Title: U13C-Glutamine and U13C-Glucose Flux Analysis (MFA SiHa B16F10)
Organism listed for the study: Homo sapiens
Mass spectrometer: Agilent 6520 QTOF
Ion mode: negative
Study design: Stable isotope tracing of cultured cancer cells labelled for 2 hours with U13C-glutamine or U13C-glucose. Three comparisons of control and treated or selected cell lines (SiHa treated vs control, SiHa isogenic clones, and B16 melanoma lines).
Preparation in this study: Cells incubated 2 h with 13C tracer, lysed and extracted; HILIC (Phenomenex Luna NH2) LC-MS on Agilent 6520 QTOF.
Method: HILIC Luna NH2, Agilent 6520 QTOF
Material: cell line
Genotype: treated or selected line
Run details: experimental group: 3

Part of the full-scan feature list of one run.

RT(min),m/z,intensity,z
10.35,726.543,9.3e3,1
10.44,214.048,7.3e4,-
10.44,215.043,9.2e3,-
10.50,207.069,1.0e4,-
10.59,146.045,7.9e4,1
10.59,74.025,8.5e3,-
10.60,195.043,7.4e3,1
10.62,116.035,8.6e3,-
10.80,216.019,7.3e3,-
10.85,273.127,1.0e4,-
10.92,176.045,6.1e3,-
11.17,139.043,1.3e4,-
11.20,135.030,3.2e4,1
11.20,216.098,2.3e4,-
11.52,155.046,5.7e3,-
11.54,223.020,1.5e4,-
11.62,469.028,9.8e3,-
11.64,358.942,5.6e3,-
11.65,427.017,8.2e3,-
11.67,387.025,2.2e4,1
11.69,410.986,1.6e4,1
11.69,574.992,5.5e3,1
11.70,141.016,1.9e5,1
11.70,305.022,2.6e4,-
11.70,345.015,1.7e4,1
11.74,59.015,4.0e4,-
11.74,492.989,9.0e3,-
11.74,551.030,5.6e3,-
11.75,263.011,5.7e3,1
11.75,181.009,5.2e3,-
11.85,165.040,1.3e4,-
11.87,368.976,5.6e3,-
11.90,328.984,1.4e4,-
11.95,245.043,3.7e4,-
12.09,195.051,1.3e4,1
12.17,151.026,1.4e4,1
12.25,246.981,1.4e4,-
12.39,176.983,1.9e4,-
12.44,173.104,7.4e3,-
12.49,286.973,5.7e3,-
12.74,111.020,6.2e3,1
12.77,287.052,1.7e4,-
12.79,254.960,5.8e3,-
12.90,198.965,5.3e3,-
13.14,167.021,6.2e3,-
13.24,336.069,1.5e4,1
13.25,333.059,4.9e4,1
13.27,355.041,5.6e3,-
13.30,294.903,6.7e3,1
13.30,228.932,5.4e3,-
13.37,188.939,1.4e4,-
13.49,145.098,1.2e4,-
13.49,154.012,5.5e3,-
13.55,132.031,1.4e4,-
13.55,134.037,6.4e3,-
13.55,135.040,5.4e3,-
13.64,149.056,2.0e4,-
13.64,151.062,7.5e3,-
13.64,208.020,5.3e3,1
13.65,319.094,5.1e3,-
13.67,146.046,9.1e4,1
13.67,148.052,5.2e4,-
13.67,168.027,2.5e4,1
13.67,150.059,1.6e4,-
13.67,170.034,1.4e4,-
13.67,317.088,7.3e3,-
13.67,339.070,5.0e3,-
13.69,128.035,1.1e4,-
13.69,315.081,6.8e3,-
13.69,130.042,6.2e3,-
13.69,171.037,5.6e3,-
13.90,662.101,2.1e4,1
13.90,684.082,5.8e3,1
13.92,540.053,3.5e4,-
13.92,562.035,1.6e4,1
13.92,667.117,8.2e3,-
13.94,545.070,1.3e4,1
13.95,567.052,5.8e3,1
13.97,541.056,6.7e3,-
14.10,175.043,2.4e4,-
14.12,116.963,7.9e3,-
14.15,122.968,6.4e3,-
14.19,194.940,5.8e3,-
14.54,122.981,5.3e3,-
14.55,168.043,1.8e4,-
14.59,96.970,8.4e3,-
14.59,244.058,4.9e3,-
14.60,242.080,1.6e4,1
14.62,182.059,8.2e3,1
14.65,278.047,6.8e3,1
14.80,174.955,5.1e3,-
14.85,232.925,1.6e4,-
15.09,311.092,6.1e3,-
15.10,128.035,8.3e3,-
15.10,260.088,5.1e3,-
15.12,272.088,4.8e4,-
15.14,328.058,7.7e4,1
15.14,635.141,4.2e4,1
15.14,228.099,7.0e3,-
15.14,177.034,5.4e3,1
15.15,306.076,1.2e6,1
15.15,143.046,1.3e4,1
15.15,310.087,1.3e4,-
15.15,673.097,9.6e3,1
15.15,288.065,7.1e3,-
15.17,254.077,6.8e3,-
15.19,651.115,1.7e4,1
15.19,273.091,6.3e3,-
15.20,344.032,3.3e4,-
15.20,657.123,1.2e4,-
15.20,350.040,1.0e4,-
15.25,318.077,5.9e3,-
15.25,346.032,5.6e3,-
15.25,345.035,4.9e3,-
15.30,366.015,9.8e3,-
15.30,660.131,7.7e3,1
15.35,526.165,6.3e4,1
15.35,295.043,8.5e3,-
15.40,353.049,1.7e5,1
15.45,355.052,1.3e4,1
15.49,454.112,6.4e3,-
15.50,245.113,5.5e3,1
15.52,307.108,8.3e4,-
15.52,248.974,7.2e3,-
15.54,309.102,6.9e3,-
15.55,289.101,4.4e4,1
15.55,333.091,9.9e3,-
15.55,1040.037,6.4e3,1
15.57,229.134,1.4e4,1
15.57,507.055,9.7e3,1
15.60,203.067,5.1e3,-
15.62,233.071,7.2e3,-
15.62,218.067,7.2e3,-
15.64,261.073,1.4e4,1
15.64,189.053,9.0e3,-
15.64,263.079,8.0e3,1
15.64,174.045,5.6e3,-
15.65,231.063,3.4e4,-
15.65,188.057,4.9e3,-
15.67,232.062,5.7e3,-
15.72,115.051,1.3e4,-
15.72,517.112,9.0e3,1
15.72,112.041,7.0e3,-
15.80,481.012,6.7e3,-
15.82,443.046,2.1e4,-
15.82,78.960,2.0e4,-
15.82,289.996,1.4e4,1
15.82,247.985,1.0e4,-
15.84,421.064,7.0e4,1
15.84,632.099,1.5e4,1
15.84,654.081,1.0e4,1
15.84,365.975,5.3e3,-
15.85,210.029,7.4e4,1
15.85,192.019,1.4e4,-
15.85,459.020,1.3e4,-
15.85,288.005,1.2e4,-
15.85,670.055,7.7e3,-
15.87,232.011,2.2e4,-
15.87,96.971,1.6e4,-
15.87,327.952,7.8e3,-
15.87,327.992,7.6e3,-
15.87,692.037,6.7e3,1
15.87,311.977,6.6e3,-
15.87,501.030,5.2e3,1
15.89,120.981,9.5e3,-
15.89,115.004,8.7e3,-
15.89,117.016,7.4e3,-
15.89,198.955,6.8e3,-
15.90,314.966,7.1e3,-
15.92,343.974,1.6e4,-
15.92,174.952,6.2e3,-
15.94,134.019,7.2e3,-
15.95,133.015,3.5e4,-
15.95,136.025,1.4e4,-
15.97,135.021,1.3e4,-
15.97,239.998,5.7e3,-
16.02,236.989,1.3e4,-
16.02,238.996,6.3e3,-
16.04,613.128,2.8e4,-
16.05,610.083,5.0e3,-
16.07,628.055,9.4e3,1
16.07,616.131,5.7e3,-
16.09,302.533,9.1e3,1
16.09,650.047,5.9e3,-
16.10,634.075,4.9e3,-
16.12,612.093,4.1e4,-
16.12,644.029,1.1e4,1
16.12,563.068,5.2e3,-
16.14,606.074,9.8e4,1
16.15,611.090,3.0e4,-
16.15,593.049,1.9e4,-
16.15,619.119,8.5e3,1
16.17,598.066,6.5e3,1
16.17,610.072,6.5e3,-
16.17,305.044,6.2e3,-
16.17,528.061,5.9e3,-
16.19,576.084,5.5e4,1
16.19,614.105,3.2e4,1
16.19,609.034,2.4e4,-
16.19,608.078,1.5e4,-
16.19,568.058,1.3e4,1
16.19,617.112,1.1e4,-
16.19,285.032,9.5e3,1
16.20,571.068,1.8e5,1
16.20,565.047,2.2e4,1
16.20,570.064,1.9e4,-
16.22,174.016,3.0e4,-
16.22,425.080,2.0e4,1
16.22,575.081,1.2e4,-
16.24,329.971,7.7e3,-
16.24,171.006,5.5e3,-
16.25,251.994,5.8e3,-
16.27,664.117,7.5e3,1
16.29,174.945,8.0e3,-
16.30,216.981,6.2e3,-
16.30,234.028,5.5e3,-
16.32,252.913,8.0e3,1
16.34,404.043,6.0e3,1
16.34,259.022,6.0e3,-
16.37,265.042,2.2e4,-
16.37,290.870,6.7e3,1
16.37,288.949,6.6e3,1
16.39,134.917,5.8e3,-
16.39,263.007,5.1e3,-
16.44,354.044,6.0e3,1
16.49,292.890,7.2e3,1
16.49,346.055,6.7e3,-
16.79,119.035,2.4e4,-
16.79,305.068,1.4e4,2
16.79,1040.036,7.8e3,1
16.80,649.099,1.7e4,1
16.84,633.126,8.5e3,1
16.84,687.055,5.6e3,1
16.87,611.144,5.4e4,1
16.90,370.021,5.3e3,1
16.95,194.937,5.3e3,-
16.99,307.079,8.3e3,-
17.00,174.949,3.1e4,-
17.00,263.006,6.1e3,-
17.02,234.915,1.0e4,-
17.20,350.852,6.6e3,1
17.24,272.881,2.4e4,1
17.25,194.906,6.7e4,-
17.25,195.906,1.2e4,-
17.25,176.897,1.0e4,-
17.25,196.907,6.6e3,-
17.27,116.929,1.4e4,-
17.27,116.961,5.0e3,-
17.72,220.887,6.3e3,-
17.82,114.927,6.5e3,-
17.84,194.905,8.5e3,-
18.02,191.020,7.2e4,1
18.02,193.027,6.1e4,-
18.04,194.030,2.8e4,-
18.04,195.033,2.2e4,-
18.04,111.009,5.8e3,-
18.04,113.016,5.5e3,-
18.04,270.928,5.0e3,-
18.05,196.036,1.6e4,-
18.25,187.996,6.1e3,-
18.47,440.132,9.8e3,1
18.50,236.862,7.3e3,-
18.52,248.870,7.8e3,-
18.52,270.930,5.2e3,1
18.55,188.903,7.8e3,-
18.55,192.952,4.8e3,-
18.62,980.016,1.6e5,1
18.62,119.036,2.7e4,1
18.62,805.985,2.0e4,1
18.64,1040.037,8.4e3,1
18.65,402.995,5.7e3,-
18.74,270.930,5.3e3,-
18.80,431.039,7.4e3,1
18.82,426.022,2.8e4,1
18.85,463.978,9.0e3,-
18.87,270.931,5.1e3,-
19.00,212.911,4.9e3,-
19.10,270.927,5.7e3,-
19.12,132.937,1.3e4,-
19.25,308.837,5.5e3,1
19.40,382.965,1.0e4,-
19.44,345.009,1.9e4,-
19.49,270.930,4.9e3,-
19.77,270.880,1.3e4,-
19.79,192.904,1.1e4,-
19.82,371.539,6.9e3,2
19.84,194.936,5.5e3,-
19.92,210.914,1.8e4,-
19.95,980.017,3.4e5,1
19.95,119.036,8.0e4,1
19.95,805.986,4.7e4,1
19.95,1040.039,3.9e4,1
19.95,966.001,1.8e4,1
19.95,955.972,1.5e4,1
19.95,982.996,7.4e3,1
19.95,705.992,6.2e3,-
19.95,999.921,5.1e3,-
20.09,980.016,2.4e5,1
20.09,119.036,6.3e4,1
20.09,805.984,3.6e4,1
20.09,1040.037,3.5e4,1
20.09,965.998,1.3e4,1
20.09,982.995,6.4e3,-
20.15,980.015,2.2e5,1
20.15,119.036,5.3e4,-
20.15,805.983,3.1e4,1
20.15,1040.035,2.5e4,-
20.15,965.997,9.8e3,1
20.17,519.932,1.3e4,-
20.17,402.011,9.5e3,-
20.20,481.977,2.2e4,-
20.24,411.062,5.7e3,2
20.29,558.876,5.4e3,-
20.30,410.563,1.5e4,1
20.30,542.910,4.9e3,-
20.32,980.016,1.9e5,1
20.32,119.036,4.5e4,1
20.32,805.984,2.8e4,1
20.32,1040.038,2.3e4,1
20.32,965.997,7.6e3,1
20.34,440.943,4.9e3,-
20.35,525.933,1.1e4,1
20.35,408.011,1.1e4,-
20.35,488.983,5.7e3,-
20.35,524.927,5.3e3,-
20.37,520.917,2.3e4,1
20.37,504.945,5.8e3,-
20.39,482.961,5.1e4,1
20.39,489.985,7.6e3,1
20.40,487.978,2.2e4,-
20.40,402.995,2.1e4,1
20.42,485.978,4.9e3,-
20.44,980.018,3.6e5,1
20.44,119.036,9.7e4,1
20.44,805.986,5.5e4,1
20.44,1040.040,5.0e4,-
20.44,966.001,1.7e4,1
20.44,982.998,9.1e3,-
20.44,705.995,6.9e3,-
20.44,691.975,6.1e3,-
20.44,999.921,6.1e3,-
20.44,1001.919,5.1e3,-
20.49,158.925,5.5e3,-
20.52,506.990,1.8e4,-
20.54,119.035,2.2e4,-
20.54,1040.036,9.9e3,-
20.55,511.004,3.3e4,1
20.55,427.024,6.1e3,-
20.55,509.997,5.0e3,-
20.57,505.988,1.3e5,-
20.57,431.038,1.1e4,-
20.59,548.959,1.6e4,-
20.59,581.899,1.0e4,-
20.59,507.993,9.4e3,-
20.59,346.055,7.5e3,-
20.59,508.999,6.5e3,-
20.59,603.909,6.4e3,1
20.59,448.001,4.9e3,-
20.60,426.022,4.1e4,-
20.60,547.945,1.1e4,-
20.60,565.939,1.1e4,-
20.62,543.943,5.4e4,1
20.62,527.965,1.5e4,-
20.64,549.957,5.8e3,-
20.69,263.006,1.0e4,-
20.72,306.076,4.2e4,-
20.79,272.882,6.3e3,-
20.80,307.079,6.2e3,-
20.90,194.910,1.1e4,-
20.94,119.036,3.4e4,1
20.94,805.985,2.2e4,1
20.94,1040.039,1.9e4,1
20.94,966.001,6.1e3,-
21.02,194.906,1.1e4,-
21.04,393.961,6.9e3,-
21.12,194.911,1.0e4,-
21.17,194.936,6.9e3,-
21.30,194.911,1.1e4,-
21.40,194.906,1.0e4,-
21.40,194.936,6.2e3,-
21.47,194.911,1.1e4,-
21.50,521.982,1.4e4,1
21.50,526.999,6.3e3,-
21.52,442.016,7.9e3,-
21.57,194.906,9.3e3,-
21.57,194.936,6.1e3,-
22.19,194.935,6.8e3,-
22.75,119.036,2.4e4,1
22.75,805.984,1.6e4,1
22.75,1040.039,1.1e4,1
22.84,520.848,5.7e3,-
22.85,441.872,6.6e3,-
22.89,499.842,5.0e3,-
22.97,257.925,6.0e3,-
22.97,259.921,4.8e3,-
23.14,518.849,1.9e4,-
23.14,413.862,4.8e3,-
23.20,440.872,1.7e4,-
23.22,519.849,7.7e3,-
23.24,258.921,2.3e4,-
